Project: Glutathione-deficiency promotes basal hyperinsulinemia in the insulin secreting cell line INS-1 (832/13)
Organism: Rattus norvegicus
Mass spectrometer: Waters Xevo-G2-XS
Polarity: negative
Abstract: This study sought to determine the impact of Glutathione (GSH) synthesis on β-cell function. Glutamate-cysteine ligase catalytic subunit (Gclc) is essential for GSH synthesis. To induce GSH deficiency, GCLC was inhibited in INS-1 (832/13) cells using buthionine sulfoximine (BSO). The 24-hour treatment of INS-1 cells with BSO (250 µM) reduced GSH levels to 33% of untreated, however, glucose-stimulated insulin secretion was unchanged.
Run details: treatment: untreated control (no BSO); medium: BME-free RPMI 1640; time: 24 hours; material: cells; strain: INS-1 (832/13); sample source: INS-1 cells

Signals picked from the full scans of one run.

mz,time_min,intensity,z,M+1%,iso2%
511.071,7.65,2.9e4,2,33,-
403.362,7.65,2.5e4,-,-,-
384.984,7.65,2.2e4,-,-,-
218.945,7.65,1.3e4,-,-,-
480.968,7.65,9.2e3,1,20,12
308.980,7.65,7.2e3,-,-,-
620.052,7.67,2.8e4,1,19,5
667.825,7.67,1.5e4,2,42,-
518.983,7.67,1.1e4,1,14,-
667.575,7.67,1.0e4,2,101,-
707.822,7.67,6.2e3,2,73,-
248.973,7.68,7.4e3,-,-,-
609.080,7.68,1.5e4,1,26,15
728.175,7.68,1.0e4,1,35,20
304.077,7.68,8.0e3,1,17,-
533.021,7.68,5.4e3,-,-,-
577.005,7.68,4.7e3,-,-,-
1008.483,7.69,1.5e4,2,122,-
624.128,7.69,4.9e3,1,36,-
913.913,7.70,1.7e4,2,103,-
340.020,7.70,6.6e3,-,-,-
236.904,7.70,9.3e3,-,-,-
417.018,7.70,8.7e3,2,28,-
629.142,7.70,7.9e3,1,28,-
762.365,7.70,7.2e3,1,38,-
375.115,7.70,5.1e3,-,-,-
417.013,7.71,9.1e3,2,27,-
255.235,7.71,6.2e3,-,-,-
237.090,7.71,5.8e3,-,-,-
347.113,7.71,5.5e3,-,-,-
491.091,7.71,5.2e3,-,-,-
640.140,7.71,6.5e4,1,19,9
604.070,7.71,3.6e4,1,16,-
234.914,7.71,1.4e4,-,-,-
693.150,7.71,1.1e4,1,32,19
574.095,7.71,5.7e3,1,26,-
596.132,7.71,5.2e3,1,56,30
462.086,7.72,4.9e3,-,-,-
387.046,7.72,1.6e4,1,21,-
625.220,7.72,1.5e4,1,25,8
738.252,7.72,1.2e4,1,37,13
1023.987,7.72,5.6e3,2,114,-
462.080,7.72,4.8e3,-,-,-
714.670,7.73,1.8e4,3,120,-
611.205,7.73,9.4e3,-,-,-
255.232,7.73,6.2e3,-,-,-
463.067,7.73,5.1e3,1,27,-
272.998,7.73,5.0e3,-,-,-
508.176,7.73,4.7e3,-,-,-
489.993,7.73,2.4e4,1,12,-
294.082,7.75,2.8e4,-,-,-
699.237,7.75,9.3e3,1,33,-
494.160,7.75,6.7e3,-,-,-
512.572,7.75,2.8e4,2,37,-
425.287,7.75,1.3e4,-,-,-
304.061,7.75,8.2e3,-,-,-
306.075,7.75,6.4e3,-,-,-
428.080,7.75,6.3e3,-,-,-
272.089,7.75,5.1e3,-,-,-
1123.038,7.76,5.3e4,2,123,-
748.353,7.76,1.5e4,3,135,-
447.059,7.76,6.1e3,-,-,-
749.351,7.76,5.6e3,-,-,-
610.363,7.76,3.1e4,-,-,-
401.015,7.76,1.6e4,-,-,-
1026.162,7.76,8.8e3,1,34,16
608.098,7.76,6.4e3,-,-,-
490.166,7.76,4.6e3,-,-,-
606.074,7.77,2.3e4,1,18,-
415.988,7.77,8.5e3,-,-,-
306.999,7.77,8.0e3,-,-,-
708.340,7.77,1.6e4,1,9,-
481.201,7.77,1.3e4,-,-,-
304.551,7.77,1.1e4,2,40,-
708.087,7.77,1.1e4,2,113,-
292.947,7.77,1.1e4,-,-,-
994.941,7.77,9.2e3,2,100,-
708.841,7.77,6.4e3,-,-,-
381.981,7.77,6.4e3,-,-,-
639.305,7.78,1.9e4,2,91,-
383.928,7.78,1.5e4,-,-,-
382.944,7.78,1.5e4,-,-,-
328.923,7.78,1.0e4,-,-,-
640.056,7.78,9.1e3,-,-,-
454.977,7.78,7.9e3,-,-,-
336.929,7.78,7.0e3,-,-,-
559.907,7.78,7.0e3,-,-,-
311.167,7.78,6.8e3,1,23,-
148.964,7.78,6.7e3,-,-,-
1089.510,7.78,5.6e3,2,123,-
232.975,7.78,4.7e3,-,-,-
201.025,7.78,3.5e4,1,18,14
639.553,7.78,2.6e4,-,-,-
218.945,7.78,2.1e4,-,-,-
176.934,7.78,1.9e4,-,-,-
672.070,7.78,9.9e3,1,30,16
341.918,7.78,9.5e3,-,-,-
1138.542,7.78,7.9e3,2,121,-
217.004,7.78,5.6e3,-,-,-
352.923,7.79,6.8e4,-,-,-
402.010,7.79,5.8e4,-,-,-
370.934,7.79,3.8e4,-,-,-
248.957,7.79,2.2e4,-,-,-
426.230,7.79,2.0e4,-,-,-
96.960,7.79,1.5e4,-,-,-
990.152,7.79,1.4e4,3,156,-
325.184,7.79,1.3e4,1,20,-
625.934,7.79,1.3e4,1,23,21
256.903,7.79,1.1e4,-,-,-
320.980,7.79,7.5e3,-,-,-
312.462,7.79,6.7e3,2,28,-
270.918,7.79,6.4e3,-,-,-
781.456,7.79,4.8e3,2,62,-
263.475,7.79,6.7e4,2,24,-
507.619,7.79,6.1e4,-,-,-
487.976,7.79,5.6e4,1,10,-
1012.988,7.79,5.2e4,1,23,7
158.924,7.79,3.8e4,-,-,-
517.471,7.79,2.8e4,2,70,-
134.046,7.79,2.2e4,1,8,-
621.793,7.79,1.6e4,-,-,-
621.542,7.79,1.2e4,2,107,-
510.372,7.79,9.8e3,-,-,-
392.902,7.79,9.8e3,-,-,-
482.967,7.79,9.3e3,-,-,-
573.963,7.79,8.3e3,1,25,20
607.920,7.79,8.1e3,1,23,-
450.902,7.79,6.5e3,-,-,-
545.966,7.79,5.5e3,1,34,-
585.956,7.79,5.2e3,-,-,-
543.941,7.79,5.0e3,-,-,-
278.869,7.79,4.7e3,-,-,-
1034.961,7.80,3.5e4,1,28,19
264.473,7.80,1.2e4,-,-,-
272.958,7.80,6.7e3,-,-,-
547.944,7.80,3.7e4,1,15,-
1153.538,7.80,2.4e4,2,125,-
565.954,7.80,2.2e4,1,15,10
768.689,7.80,7.7e3,3,129,-
435.070,7.80,7.1e3,-,-,-
1056.941,7.80,6.3e3,-,-,-
373.086,7.81,1.4e4,1,15,-
387.104,7.81,5.1e4,1,16,-
409.109,7.81,5.0e4,1,14,3
405.115,7.81,4.6e4,1,15,-
391.099,7.81,1.8e4,1,16,-
373.090,7.81,1.2e4,1,17,-
320.977,7.81,8.9e3,-,-,-
329.097,7.81,6.9e3,-,-,-
650.919,7.81,6.1e3,-,-,-
347.108,7.81,5.4e3,1,21,-
339.321,7.81,5.1e3,-,-,-
813.654,7.82,2.1e4,2,63,-
386.928,7.82,1.7e4,-,-,-
421.056,7.82,1.3e4,1,16,-
813.404,7.82,1.3e4,2,152,-
788.847,7.82,1.1e4,2,92,-
802.371,7.82,7.3e3,3,105,-
650.719,7.82,6.6e3,-,-,-
416.966,7.82,6.2e3,-,-,-
549.947,7.82,5.3e3,-,-,-
579.580,7.82,4.9e4,-,-,-
620.053,7.82,4.3e4,1,17,-
241.009,7.82,3.2e4,1,7,-
580.591,7.82,2.2e4,-,-,-
580.473,7.82,1.7e4,-,-,-
580.729,7.82,1.4e4,-,-,-
384.985,7.82,1.3e4,-,-,-
802.194,7.82,6.5e3,2,119,-
323.028,7.82,5.6e3,-,-,-
605.095,7.83,1.6e4,-,-,-
504.120,7.83,7.0e3,-,-,-
136.963,7.83,6.1e3,-,-,-
553.093,7.84,2.5e4,1,29,-
306.077,7.84,2.1e4,-,-,-
294.082,7.84,1.6e4,-,-,-
548.111,7.84,8.5e3,-,-,-
509.102,7.84,8.3e3,-,-,-
495.111,7.84,7.4e3,-,-,-
349.053,7.84,6.1e3,-,-,-
1044.172,7.84,5.9e3,3,185,-
308.098,7.84,4.8e3,-,-,-
680.071,7.84,2.4e4,1,7,-
679.818,7.84,1.4e4,2,123,-
1187.104,7.84,5.8e3,1,43,-
866.746,7.84,4.7e3,3,160,-
442.017,7.85,5.5e4,1,11,-
702.073,7.85,1.5e4,1,28,19
680.572,7.85,8.4e3,-,-,-
662.312,7.86,2.1e4,-,-,-
662.060,7.86,1.5e4,2,104,-
951.945,7.86,9.1e3,2,92,-
1067.539,7.86,8.2e3,-,-,-
1067.663,7.86,8.0e3,-,-,-
1067.410,7.86,7.8e3,-,-,-
662.812,7.86,7.4e3,-,-,-
948.813,7.86,6.6e3,-,-,-
948.925,7.86,6.5e3,-,-,-
813.044,7.86,6.3e3,-,-,-
1067.914,7.86,4.8e3,-,-,-
